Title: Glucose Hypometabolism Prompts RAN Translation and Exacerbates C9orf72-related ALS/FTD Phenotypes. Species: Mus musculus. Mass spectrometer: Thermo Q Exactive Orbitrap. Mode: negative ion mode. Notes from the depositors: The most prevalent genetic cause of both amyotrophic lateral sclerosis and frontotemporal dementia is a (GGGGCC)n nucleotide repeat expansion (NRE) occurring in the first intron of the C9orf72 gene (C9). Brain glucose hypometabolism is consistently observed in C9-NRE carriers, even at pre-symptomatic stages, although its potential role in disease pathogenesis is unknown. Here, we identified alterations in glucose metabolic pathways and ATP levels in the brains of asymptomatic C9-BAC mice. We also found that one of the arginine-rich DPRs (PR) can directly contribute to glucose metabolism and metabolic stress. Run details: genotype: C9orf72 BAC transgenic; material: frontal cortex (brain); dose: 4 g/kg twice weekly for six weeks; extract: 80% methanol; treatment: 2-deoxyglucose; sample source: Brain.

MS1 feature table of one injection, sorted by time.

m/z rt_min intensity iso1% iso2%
191.091 16.31 2.9e4 - -
85.029 16.33 2.0e5 - -
237.007 16.33 1.9e5 11 -
213.026 16.33 6.1e4 - -
119.030 16.33 3.1e4 - -
141.011 16.33 2.5e4 - -
125.900 16.35 4.8e4 - -
181.009 16.37 8.3e4 - -
391.021 16.40 5.1e4 - -
282.958 16.40 4.6e4 - -
210.932 16.46 1.1e5 - -
209.934 16.46 2.8e4 - -
171.066 16.48 7.8e4 - -
248.023 16.48 3.3e4 - -
237.124 16.51 5.5e4 - -
119.030 16.51 3.6e4 - -
197.009 16.51 2.8e4 - -
148.040 16.51 2.7e4 - -
119.031 16.51 2.6e4 - -
125.900 16.53 3.4e4 - -
208.934 16.55 2.8e5 - -
116.972 16.57 5.6e4 - -
299.006 16.57 3.2e4 - -
260.976 16.60 5.7e4 - -
169.098 16.60 4.0e4 - -
100.986 16.62 5.4e4 - -
233.924 16.62 4.5e4 - -
288.909 16.62 3.2e4 - -
141.011 16.64 3.0e4 - -
125.900 16.66 3.9e4 - -
204.970 16.66 3.4e4 - -
158.993 16.68 5.9e4 - -
286.912 16.71 7.5e4 - -
328.984 16.71 3.3e4 - -
119.039 16.75 4.9e4 - -
292.946 16.77 9.5e4 - -
234.921 16.77 2.8e4 - -
232.925 16.80 2.5e5 - -
174.955 16.80 1.1e5 - -
154.947 16.80 1.1e5 - -
310.902 16.80 7.9e4 - -
258.992 16.80 2.8e4 - -
246.981 16.84 6.4e4 - -
141.011 16.84 3.2e4 - -
119.030 16.84 3.2e4 - -
364.961 16.86 3.3e4 - -
131.994 16.89 3.0e4 - -
233.978 16.91 5.0e4 - -
125.900 16.93 3.1e4 - -
345.015 16.95 3.3e4 - -
234.976 16.97 4.0e4 - -
143.021 16.97 3.8e4 - -
223.020 17.00 1.7e5 - -
313.931 17.02 1.4e5 - -
292.891 17.02 3.4e4 - -
305.023 17.04 6.9e4 - -
125.900 17.09 4.4e4 - -
111.028 17.09 2.6e4 - -
237.950 17.09 2.6e4 - -
141.022 17.11 2.6e4 - -
173.957 17.15 1.7e5 - -
387.026 17.15 3.8e4 - -
237.004 17.15 3.2e4 - -
141.011 17.15 3.0e4 - -
119.030 17.18 3.3e4 - -
119.040 17.20 3.4e4 - -
125.900 17.20 3.0e4 - -
125.044 17.22 5.2e4 - -
263.012 17.22 4.6e4 - -
127.001 17.22 3.1e4 - -
209.009 17.24 2.5e5 12 -
142.996 17.26 6.8e4 - -
142.020 17.31 1.9e5 - -
99.009 17.33 1.4e5 - -
170.997 17.33 8.0e4 - -
117.929 17.33 3.0e4 - -
180.017 17.35 3.2e4 - -
235.953 17.38 3.4e5 - -
116.929 17.38 2.8e5 - -
192.911 17.38 6.3e4 - -
125.900 17.38 3.9e4 - -
172.970 17.38 3.9e4 - -
236.953 17.40 3.4e4 - -
123.056 17.42 8.9e4 - -
256.991 17.44 1.6e5 - -
263.035 17.44 1.0e5 - -
452.939 17.44 2.9e4 - -
174.962 17.44 2.8e4 - -
141.012 17.44 2.7e4 - -
139.007 17.44 2.6e4 - -
195.906 17.47 1.8e5 - -
125.900 17.49 3.5e4 - -
274.880 17.49 3.0e4 - -
434.928 17.49 2.9e4 - -
122.025 17.51 3.2e5 - -
137.004 17.51 2.8e5 - -
302.052 17.51 1.7e5 11 -
114.936 17.51 9.0e4 - -
328.925 17.51 7.0e4 20 -
292.958 17.51 4.6e4 - -
299.002 17.51 4.6e4 - -
204.938 17.51 2.7e4 - -
109.041 17.53 2.0e5 - -
94.030 17.53 1.1e5 - -
273.883 17.53 7.0e4 - -
229.954 17.53 4.8e4 - -
342.044 17.53 4.3e4 - -
119.039 17.53 4.1e4 - -
250.948 17.53 3.9e4 - -
141.023 17.53 3.0e4 - -
